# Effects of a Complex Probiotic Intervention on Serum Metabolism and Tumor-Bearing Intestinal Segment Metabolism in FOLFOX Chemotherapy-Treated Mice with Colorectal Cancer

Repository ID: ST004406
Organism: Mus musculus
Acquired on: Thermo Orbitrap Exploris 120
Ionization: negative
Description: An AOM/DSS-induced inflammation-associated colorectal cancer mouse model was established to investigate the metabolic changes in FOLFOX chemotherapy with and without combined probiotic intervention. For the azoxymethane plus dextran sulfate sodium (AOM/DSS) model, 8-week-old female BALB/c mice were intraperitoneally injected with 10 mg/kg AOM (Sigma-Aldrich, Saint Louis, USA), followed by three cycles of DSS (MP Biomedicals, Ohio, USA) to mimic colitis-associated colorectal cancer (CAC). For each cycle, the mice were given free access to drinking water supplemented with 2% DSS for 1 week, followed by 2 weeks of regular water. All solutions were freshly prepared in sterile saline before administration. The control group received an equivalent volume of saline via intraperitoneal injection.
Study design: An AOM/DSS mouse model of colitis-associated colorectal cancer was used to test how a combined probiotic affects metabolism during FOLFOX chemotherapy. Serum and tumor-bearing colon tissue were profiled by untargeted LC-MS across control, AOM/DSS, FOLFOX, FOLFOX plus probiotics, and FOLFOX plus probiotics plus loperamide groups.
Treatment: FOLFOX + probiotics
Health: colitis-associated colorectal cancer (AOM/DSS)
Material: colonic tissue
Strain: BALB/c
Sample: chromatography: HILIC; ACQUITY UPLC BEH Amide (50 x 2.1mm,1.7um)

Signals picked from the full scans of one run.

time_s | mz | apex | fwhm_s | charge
37 | 843.547 | 1.2e6 | 5 | 1
37 | 940.560 | 1.2e6 | 6 | -
37 | 896.525 | 1.2e6 | 6 | -
37 | 720.494 | 1.1e6 | 5 | 1
37 | 744.494 | 9.8e5 | 4 | 1
37 | 941.581 | 9.4e5 | 7 | 1
37 | 83.394 | 9.2e5 | 4 | -
37 | 920.524 | 8.7e5 | 5 | 1
37 | 911.535 | 8.7e5 | 5 | -
37 | 1098.733 | 8.6e5 | 4 | 1
37 | 1100.746 | 8.3e5 | 4 | 1
37 | 233.117 | 7.6e5 | 5 | -
37 | 922.537 | 7.4e5 | 5 | -
37 | 1102.761 | 7.4e5 | 3 | 1
37 | 93.398 | 7.4e5 | 5 | -
37 | 935.536 | 7.0e5 | 3 | -
37 | 912.523 | 6.2e5 | 13 | -
37 | 828.608 | 6.1e5 | 5 | 1
37 | 956.581 | 5.5e5 | 3 | -
37 | 979.564 | 5.0e5 | 7 | -
37 | 708.494 | 4.9e5 | 5 | -
37 | 732.494 | 4.7e5 | 4 | 1
37 | 924.553 | 4.3e5 | 5 | 1
37 | 180.015 | 4.2e5 | 5 | -
37 | 972.575 | 4.2e5 | 7 | -
37 | 393.226 | 4.0e5 | 6 | -
37 | 694.479 | 3.6e5 | 4 | -
37 | 93.509 | 3.6e5 | 5 | -
37 | 537.318 | 3.5e5 | 6 | -
37 | 734.509 | 3.4e5 | 4 | -
37 | 1124.749 | 3.3e5 | 3 | -
37 | 834.537 | 3.0e5 | 3 | -
37 | 718.478 | 2.9e5 | 3 | -
37 | 425.300 | 2.7e5 | 3 | -
37 | 87.949 | 2.7e5 | 4 | -
37 | 132.048 | 2.4e5 | 5 | -
37 | 785.506 | 2.3e5 | 7 | -
37 | 80.503 | 2.1e5 | 3 | -
37 | 242.056 | 1.9e5 | 3 | -
37 | 227.128 | 1.9e5 | 9 | -
